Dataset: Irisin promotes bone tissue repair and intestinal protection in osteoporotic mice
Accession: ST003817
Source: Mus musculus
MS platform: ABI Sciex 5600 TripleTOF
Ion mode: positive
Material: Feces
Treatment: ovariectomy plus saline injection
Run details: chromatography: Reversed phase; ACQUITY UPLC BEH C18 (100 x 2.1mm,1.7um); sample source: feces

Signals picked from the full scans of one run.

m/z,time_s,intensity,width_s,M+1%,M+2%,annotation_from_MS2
141.959,5,1.3e7,3,-,-,
81.071,6,3.6e7,3,-,-,
90.526,11,2.7e7,4,-,-,
81.071,18,3.7e7,4,-,-,
81.071,25,3.8e7,3,-,-,
90.526,26,3.1e7,5,-,-,
99.081,27,1.1e8,34,-,-,C6H11O+
81.071,27,3.8e7,13,-,-,
98.513,27,2.4e7,18,-,-,
141.959,27,1.4e7,17,-,-,
141.959,33,1.4e7,5,-,-,
83.038,33,8.0e6,3,-,-,
82.538,34,1.5e8,3,-,-,
83.536,35,3.9e7,2,-,-,
94.046,35,1.4e8,3,-,-,
100.025,35,7.2e7,3,-,-,
90.526,36,1.0e8,3,-,-,
129.020,36,3.4e7,3,-,-,
110.009,37,4.6e8,3,-,-,
84.960,37,2.9e7,3,-,-,
82.535,37,7.9e6,5,-,-,
82.015,38,4.0e8,3,-,-,
83.536,38,2.1e8,4,-,-,
91.543,38,1.1e7,8,-,-,
99.532,38,1.0e7,8,-,-,
83.038,39,2.2e8,7,-,-,
143.997,39,9.1e6,9,-,-,
118.035,39,7.3e6,8,14,-,
100.025,39,2.0e8,7,1,15,
82.538,40,1.6e9,8,0,-,
151.035,40,8.2e8,8,3,15,
110.009,40,6.3e8,5,3,14,
123.041,40,5.4e8,7,4,15,
82.015,40,4.6e8,5,2,15,
94.046,40,4.3e8,7,0,-,
128.019,40,3.6e8,8,12,16,
83.536,40,2.3e8,3,-,-,
242.000,40,2.2e8,7,24,26,
90.526,40,1.4e8,6,-,-,
125.986,40,1.1e8,8,-,-,
111.010,40,7.7e7,7,6,4,
124.041,40,6.8e7,7,5,5,
83.015,40,6.2e7,7,4,2,
95.044,40,6.2e7,7,-,-,
81.521,40,5.8e7,7,1,3,
94.546,40,4.5e7,7,-,-,
92.040,40,2.8e7,7,-,-,
167.013,40,2.6e7,9,5,-,
101.026,40,2.6e7,8,6,3,
94.547,40,2.4e7,8,-,-,
200.973,40,2.1e7,7,-,-,
84.038,40,1.8e7,7,-,-,
86.993,40,1.8e7,7,13,17,
111.061,40,1.6e7,5,-,-,
141.051,40,1.3e7,8,11,14,
97.992,40,1.3e7,7,-,-,
182.963,40,9.8e6,7,-,-,
423.955,40,9.5e6,7,45,44,
164.067,40,8.6e6,8,12,15,
198.940,40,8.5e6,7,10,20,
98.551,40,8.3e6,7,-,-,
89.545,40,7.6e6,7,-,-,
122.569,40,7.5e6,7,-,-,
223.989,41,1.7e8,7,23,27,
265.016,41,1.6e8,7,26,26,
152.036,41,8.4e7,8,10,7,
251.161,41,7.4e7,7,11,-,C10H23N2O5+
239.967,41,5.0e7,7,-,-,
274.140,41,2.9e7,7,13,-,
218.984,41,2.5e7,7,24,28,
216.951,41,1.2e7,7,13,20,
413.213,41,9.8e6,7,19,-,C16H33N2O10+
91.028,41,9.5e6,8,-,-,
268.948,41,9.3e6,7,-,-,
257.977,41,9.1e6,7,15,16,
105.004,41,8.9e6,8,-,-,
139.527,41,1.2e7,8,-,-,
309.166,41,1.0e7,5,13,-,
112.087,42,2.7e7,6,6,-,
147.113,42,1.7e7,5,7,-,
104.107,43,5.5e7,2,-,-,C5H14NO [M]+
254.987,43,8.7e6,3,27,67,
141.007,43,8.3e6,4,-,-,
188.176,44,1.1e7,3,9,-,N1-Acetylspermidine; C9H21N3O [M+H]+
112.896,45,1.4e7,4,-,-,
122.925,45,7.9e6,3,-,-,
104.107,46,1.1e9,5,6,-,C5H14NO [M]+
262.069,46,1.9e7,3,10,7,
122.537,46,7.4e6,8,-,-,
219.027,47,3.9e7,4,6,6,
243.184,47,1.9e7,3,12,33,
246.095,47,1.6e7,3,8,-,
289.140,47,1.3e7,7,15,-,
249.046,47,1.3e7,8,12,16,
259.129,47,8.8e6,9,11,-,
131.542,47,7.9e6,7,-,-,
203.053,47,6.3e7,4,5,-,
381.080,47,5.5e7,4,13,6,
365.106,47,3.0e7,4,13,-,
133.060,47,2.4e7,4,-,-,
151.626,47,1.9e7,3,16,-,
170.033,47,1.7e7,3,-,-,
265.112,47,1.7e7,5,9,-,C12H17N4OS+
221.186,47,1.3e7,3,11,-,
175.119,47,1.2e7,9,6,-,Arginine; C6H14N4O2 [M+H]+
156.042,47,1.1e7,5,-,-,
140.068,47,1.0e7,4,-,-,
152.022,47,7.7e6,3,-,-,
192.056,47,7.2e6,5,22,-,
118.086,48,2.4e8,2,-,-,C5H12NO2+
90.056,48,8.4e7,5,3,-,
260.053,48,5.7e7,3,8,6,
244.079,48,5.3e7,3,8,-,C8H15NNaO6+
162.113,48,5.1e7,4,7,-,C7H16NO3+
112.051,48,5.0e7,5,5,-,
224.113,48,2.6e7,5,9,-,C8H18NO6+
136.048,48,1.2e7,3,-,-,
146.081,48,9.4e6,6,-,-,
154.059,48,8.8e6,3,-,-,
273.145,48,6.9e6,5,-,-,
132.077,49,4.5e8,4,4,1,
116.071,49,3.7e8,4,6,-,C5H10NO2+
114.066,49,1.3e8,4,4,2,
120.066,49,1.8e7,12,-,-,
375.176,49,1.6e7,3,-,-,
146.118,49,1.5e7,6,-,-,
104.071,49,1.2e7,4,-,-,
266.124,49,9.7e6,5,-,-,
318.095,49,8.7e6,3,14,-,
302.121,49,8.0e6,4,-,-,
159.077,49,7.2e6,14,-,-,
161.030,49,7.1e6,3,-,-,
148.133,49,1.5e9,4,7,-,C7H18NO2+
101.060,49,1.8e8,3,5,-,C5H9O2+
100.076,49,9.9e7,3,5,-,
345.166,49,2.0e7,3,17,-,
252.108,49,1.7e7,15,10,11,
176.103,49,1.6e7,9,7,10,
131.118,49,1.5e7,3,-,-,
118.086,50,8.4e8,3,6,-,C5H12NO2+
280.139,50,6.5e8,4,12,1,
141.066,50,2.3e8,3,6,-,
246.109,50,6.9e7,4,8,7,
154.098,50,3.9e7,3,-,-,N-Acetylhistamine; C7H11N3O [M+H]+
123.055,50,3.7e7,3,-,-,C6H7N2O+
174.076,50,3.1e7,3,8,-,C7H12NO4+
176.092,50,2.2e7,5,8,-,C7H14NO4+
234.098,50,1.6e7,13,9,-,C9H16NO6+
204.087,50,1.6e7,15,8,-,C8H14NO5+
442.192,50,1.5e7,3,21,-,
293.171,50,1.1e7,3,-,-,
244.093,50,8.2e6,3,-,-,
222.098,50,7.2e6,11,-,-,
160.133,51,6.3e8,3,8,-,C8H18NO2+
250.129,51,1.5e8,3,11,-,C10H20NO6+
262.129,51,6.2e7,3,11,-,
192.160,51,5.2e7,3,9,-,C9H22NO3+
173.092,51,5.2e7,3,-,-,
130.086,51,4.8e7,4,7,-,C6H12NO2+
139.050,51,4.3e7,3,-,-,Urocanic acid; C6H6N2O2 [M+H]+
187.108,51,2.7e7,3,-,-,C8H15N2O3+
204.123,51,2.3e7,3,-,-,
174.113,51,2.2e7,3,-,-,
190.108,51,1.9e7,4,-,-,
264.144,51,1.9e7,2,-,-,
162.076,51,1.4e7,12,7,-,C6H12NO4+
186.087,51,1.4e7,3,-,-,
232.118,51,1.3e7,3,-,-,
188.092,51,1.1e7,4,-,-,
189.124,51,1.1e7,5,-,-,
145.134,51,1.1e7,3,-,-,
245.114,51,1.1e7,3,-,-,
247.129,51,1.0e7,3,-,-,
286.140,51,1.0e7,3,-,-,
203.103,51,1.0e7,4,-,-,
218.103,51,9.2e6,4,-,-,
217.119,51,8.6e6,3,-,-,
285.145,51,8.5e6,3,-,-,
217.069,51,8.4e6,10,-,-,
228.098,51,8.0e6,3,-,-,
146.092,51,7.8e6,3,-,-,
335.145,51,7.1e6,3,-,-,
146.154,51,6.9e6,2,-,-,
137.046,51,3.3e7,6,7,-,
215.139,51,1.9e7,3,-,-,C10H19N2O3+
102.128,51,1.0e7,4,-,-,
230.187,51,9.9e6,3,-,-,
310.114,52,1.1e7,18,13,64,
102.055,52,6.8e6,17,-,-,C4H8NO2+
150.058,53,4.7e7,4,5,-,Methionine; C5H11NO2S [M+H]+
182.082,53,2.6e7,3,9,-,C9H12NO3+
133.032,53,9.8e6,3,-,-,
79.022,53,3.3e8,3,-,-,
104.107,53,2.2e8,9,-,-,C5H14NO [M]+
101.031,53,1.6e7,5,-,-,
124.039,54,2.6e7,3,-,-,C6H6NO2+
130.050,54,1.6e7,13,5,-,
294.155,55,7.5e6,5,12,-,
113.035,55,1.6e7,15,-,-,Uracil; C4H4N2O2 [M+H]+
124.040,56,5.2e7,3,6,-,C6H6NO2+
